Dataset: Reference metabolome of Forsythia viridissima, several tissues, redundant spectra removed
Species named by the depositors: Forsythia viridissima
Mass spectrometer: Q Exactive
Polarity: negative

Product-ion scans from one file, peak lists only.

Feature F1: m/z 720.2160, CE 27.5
m/z (Th);rel. int.
61.9883;100

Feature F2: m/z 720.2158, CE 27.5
m/z (Th);rel. int.
61.9883;100

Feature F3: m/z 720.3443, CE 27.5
m/z (Th);rel. int.
61.9883;100

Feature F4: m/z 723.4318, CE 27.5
m/z (Th);rel. int.
59.0137;4
209.1180;88
210.1214;6
227.1286;11
235.0820;5
253.0925;9
277.2169;100
278.2204;11

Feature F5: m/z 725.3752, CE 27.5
m/z (Th);rel. int.
59.0138;12
179.1439;4
195.1389;10
197.1182;10
205.1233;9
223.1337;100
224.1368;7
253.0925;5
459.2232;18
665.3554;4

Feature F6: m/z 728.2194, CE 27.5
m/z (Th);rel. int.
61.9883;100

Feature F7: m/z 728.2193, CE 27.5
m/z (Th);rel. int.
61.9883;100

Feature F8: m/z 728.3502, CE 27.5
m/z (Th);rel. int.
61.9883;100

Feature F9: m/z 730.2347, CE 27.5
m/z (Th);rel. int.
61.9883;100

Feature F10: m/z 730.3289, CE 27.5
m/z (Th);rel. int.
61.9883;100

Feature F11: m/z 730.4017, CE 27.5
m/z (Th);rel. int.
61.9883;100

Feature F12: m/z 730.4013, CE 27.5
m/z (Th);rel. int.
61.9883;100

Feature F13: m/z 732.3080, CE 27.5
m/z (Th);rel. int.
61.9883;100

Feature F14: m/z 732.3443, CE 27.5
m/z (Th);rel. int.
61.9882;100

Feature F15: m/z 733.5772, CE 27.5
m/z (Th);rel. int.
455.3527;100
456.3561;18

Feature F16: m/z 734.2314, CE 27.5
m/z (Th);rel. int.
61.9883;100

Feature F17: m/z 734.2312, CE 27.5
m/z (Th);rel. int.
61.9883;100

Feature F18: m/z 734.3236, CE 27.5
m/z (Th);rel. int.
61.9883;100

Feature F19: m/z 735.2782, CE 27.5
m/z (Th);rel. int.
59.0138;5
61.9883;100
161.0241;5
197.1181;10
209.1183;16
371.1489;5
735.2804;6

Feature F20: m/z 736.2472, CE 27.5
m/z (Th);rel. int.
61.9883;100

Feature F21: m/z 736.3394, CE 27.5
m/z (Th);rel. int.
61.9883;100

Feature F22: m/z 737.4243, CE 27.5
m/z (Th);rel. int.
59.0137;10
61.9883;34
78.9588;5
130.8424;6
186.2149;5
209.1181;75
212.1710;5
227.1282;18
235.0819;13
253.0932;11
255.2326;100
256.2360;9
276.9337;6
281.1660;6
290.1464;6
491.3193;12
629.2245;7
737.4255;55

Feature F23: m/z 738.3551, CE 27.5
m/z (Th);rel. int.
61.9883;100

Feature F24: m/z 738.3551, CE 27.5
m/z (Th);rel. int.
61.9883;100

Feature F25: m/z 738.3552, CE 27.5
m/z (Th);rel. int.
61.9883;100

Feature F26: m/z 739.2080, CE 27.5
m/z (Th);rel. int.
85.0294;7
191.0559;100
192.0594;4
353.0874;20

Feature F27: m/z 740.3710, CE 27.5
m/z (Th);rel. int.
61.9883;100

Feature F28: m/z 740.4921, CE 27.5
m/z (Th);rel. int.
61.9883;100

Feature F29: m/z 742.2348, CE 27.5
m/z (Th);rel. int.
61.9883;100

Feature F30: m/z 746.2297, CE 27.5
m/z (Th);rel. int.
61.9882;100

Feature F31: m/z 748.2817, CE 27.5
m/z (Th);rel. int.
61.9883;100

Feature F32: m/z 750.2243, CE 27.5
m/z (Th);rel. int.
61.9883;100

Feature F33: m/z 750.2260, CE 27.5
m/z (Th);rel. int.
61.9883;100

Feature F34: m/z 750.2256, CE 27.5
m/z (Th);rel. int.
61.9882;100

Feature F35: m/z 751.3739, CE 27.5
m/z (Th);rel. int.
75.0087;100
397.1348;6

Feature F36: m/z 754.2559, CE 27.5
m/z (Th);rel. int.
61.9883;100

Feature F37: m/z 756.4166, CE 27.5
m/z (Th);rel. int.
61.9883;100

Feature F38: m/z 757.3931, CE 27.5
m/z (Th);rel. int.
61.9883;100
70.9686;9
111.9492;9
207.1028;24
225.1121;28
277.2167;35
420.8150;9
721.4120;23
722.4221;9
757.3906;40

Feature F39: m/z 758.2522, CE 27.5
m/z (Th);rel. int.
61.9883;100

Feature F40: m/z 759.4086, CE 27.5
m/z (Th);rel. int.
61.9883;7
71.0138;4
209.1181;63
227.1283;14
235.0819;6
253.0923;8
277.2169;100
278.2202;12
513.3068;5
759.4120;29

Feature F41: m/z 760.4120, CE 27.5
m/z (Th);rel. int.
61.9883;100

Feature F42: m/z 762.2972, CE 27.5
m/z (Th);rel. int.
61.9882;100

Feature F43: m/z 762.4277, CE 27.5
m/z (Th);rel. int.
61.9883;100

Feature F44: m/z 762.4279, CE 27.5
m/z (Th);rel. int.
61.9883;100

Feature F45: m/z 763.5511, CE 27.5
m/z (Th);rel. int.
185.1184;5
291.1964;53
292.1998;5
471.3474;100
472.3510;17

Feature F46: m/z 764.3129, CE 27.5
m/z (Th);rel. int.
61.9883;100

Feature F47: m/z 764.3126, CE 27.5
m/z (Th);rel. int.
61.9883;100

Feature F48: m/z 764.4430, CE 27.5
m/z (Th);rel. int.
61.9883;100

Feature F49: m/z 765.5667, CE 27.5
m/z (Th);rel. int.
171.1025;4
275.2010;10
293.2120;17
407.3313;7
451.3215;9
453.3369;46
454.3402;8
471.3476;100
472.3516;17

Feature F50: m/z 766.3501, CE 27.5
m/z (Th);rel. int.
61.9883;100

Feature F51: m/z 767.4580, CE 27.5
m/z (Th);rel. int.
59.0138;17
61.9883;7
183.1387;5
211.1337;94
212.1370;5
235.0821;6
253.0924;7
277.2170;100
278.2206;11
447.2231;4

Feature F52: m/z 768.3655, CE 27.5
m/z (Th);rel. int.
61.9883;100

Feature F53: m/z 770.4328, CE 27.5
m/z (Th);rel. int.
61.9883;100

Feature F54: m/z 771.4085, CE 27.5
m/z (Th);rel. int.
61.9883;100
71.0138;28
88.0224;19
111.9344;19
112.9857;40
161.0251;22
223.1341;58
293.2126;55
372.9734;26
439.1767;20
771.4067;95

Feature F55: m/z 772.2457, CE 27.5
m/z (Th);rel. int.
61.9883;100

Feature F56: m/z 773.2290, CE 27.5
m/z (Th);rel. int.
60.9930;18
88.9880;100

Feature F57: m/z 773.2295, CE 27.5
m/z (Th);rel. int.
85.0295;5
191.0560;100
192.0595;4
337.0927;26

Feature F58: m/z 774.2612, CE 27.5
m/z (Th);rel. int.
61.9883;100

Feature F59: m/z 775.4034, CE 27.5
m/z (Th);rel. int.
59.0137;8
61.9882;23
135.0449;6
161.0242;12
209.1179;79
210.1209;7
223.1326;4
227.1288;20
235.0795;4
253.0928;26
275.2011;8
293.2122;100
294.2155;10
445.2039;5
529.3027;10
775.4026;60

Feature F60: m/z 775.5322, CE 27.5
m/z (Th);rel. int.
61.9883;100
